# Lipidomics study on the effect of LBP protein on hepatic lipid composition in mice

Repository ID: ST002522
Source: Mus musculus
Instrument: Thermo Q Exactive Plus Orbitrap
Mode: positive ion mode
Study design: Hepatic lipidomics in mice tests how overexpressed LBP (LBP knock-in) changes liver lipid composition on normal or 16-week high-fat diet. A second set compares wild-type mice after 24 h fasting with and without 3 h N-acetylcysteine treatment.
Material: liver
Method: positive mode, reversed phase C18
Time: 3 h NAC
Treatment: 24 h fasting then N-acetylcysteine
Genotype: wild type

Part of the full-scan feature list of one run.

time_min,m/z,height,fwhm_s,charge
20.80,792.553,2.1e6,5,-
20.80,918.807,2.1e6,5,1
20.80,860.771,2.0e6,7,1
20.80,917.696,2.0e6,23,-
20.80,972.799,2.0e6,5,1
20.80,886.786,1.9e6,7,1
20.80,853.725,1.9e6,5,1
20.80,976.829,1.9e6,7,1
20.80,822.752,1.8e6,5,-
20.80,818.722,1.8e6,7,1
20.80,921.726,1.8e6,21,1
20.80,577.518,1.6e6,7,1
20.80,842.724,1.6e6,7,-
20.80,925.726,1.5e6,5,1
20.80,912.760,1.5e6,7,-
20.80,766.536,1.5e6,5,-
20.80,875.709,1.5e6,5,1
20.80,862.786,1.5e6,7,1
20.80,956.788,1.4e6,7,1
20.80,816.704,1.4e6,16,1
20.80,892.738,1.4e6,8,-
20.80,884.771,1.4e6,7,1
20.80,941.697,1.3e6,8,-
20.80,968.767,1.3e6,12,-
20.80,982.878,1.3e6,7,1
20.80,970.783,1.3e6,7,1
20.80,944.867,1.3e6,5,1
20.80,218.693,1.3e6,7,-
20.80,886.747,1.3e6,7,-
20.80,943.709,1.2e6,16,1
20.80,942.806,1.2e6,7,1
20.80,958.804,1.2e6,7,1
20.80,942.847,1.2e6,11,-
20.80,523.450,1.2e6,7,1
20.80,940.789,1.2e6,7,1
20.80,980.862,1.2e6,7,1
20.80,635.544,1.2e6,5,-
20.80,909.712,1.2e6,10,-
20.80,858.755,1.2e6,7,1
20.80,978.845,1.2e6,7,1
20.80,851.714,1.1e6,5,1
20.80,218.189,1.1e6,7,-
20.80,541.461,1.0e6,5,-
20.80,824.768,1.0e6,7,1
20.80,984.893,9.7e5,7,-
20.80,658.540,9.4e5,5,1
20.80,955.772,9.4e5,7,-
20.80,866.724,9.3e5,8,-
20.80,856.743,8.9e5,7,-
20.80,708.511,8.8e5,5,1
20.80,603.535,8.7e5,7,1
20.80,907.700,8.4e5,10,1
20.80,630.618,8.2e5,7,-
20.80,648.629,8.1e5,21,-
20.80,954.770,8.0e5,7,-
20.80,792.706,7.5e5,12,-
20.89,786.599,1.4e7,14,1
20.89,810.599,1.4e7,14,1
20.89,760.583,9.9e6,14,1
20.89,734.569,2.7e6,14,1
20.89,814.687,1.8e6,15,-
20.89,744.553,1.6e6,22,-
20.89,801.683,1.2e6,17,-
20.89,496.339,9.4e5,15,1
20.98,834.599,4.3e6,15,1
20.98,768.553,3.6e6,17,1
20.98,764.521,3.3e6,15,1
20.98,813.683,3.0e6,17,-
20.98,815.697,2.1e6,17,-
20.98,792.552,2.0e6,17,1
20.98,832.583,1.4e6,15,1
20.98,787.665,1.4e6,17,-
20.98,740.522,1.3e6,14,1
20.98,716.521,1.1e6,15,-
20.98,918.701,1.1e6,29,-
20.98,703.574,1.1e6,10,1
20.98,780.551,1.0e6,15,1
20.98,756.553,1.0e6,15,1
20.98,904.589,1.0e6,10,-
20.98,742.537,8.7e5,16,-
20.98,627.535,7.9e5,5,-
21.07,896.767,1.2e7,6,1
21.07,924.798,6.8e6,7,-
21.07,922.781,6.5e6,6,1
21.07,920.767,5.4e6,6,1
21.07,870.753,5.0e6,6,1
21.07,948.798,3.5e6,7,-
21.07,846.753,3.4e6,6,-
21.07,946.782,2.8e6,6,1
21.07,894.753,2.5e6,6,1
21.07,844.737,1.5e6,6,1
21.07,944.766,1.5e6,6,1
22.59,806.568,1.9e6,6,1
22.59,782.568,1.8e6,6,1
22.59,758.568,1.7e6,6,1
22.59,786.599,1.0e6,6,1
22.59,810.599,1.0e6,6,1
22.59,760.582,9.4e5,6,1
22.82,496.339,7.9e5,6,1
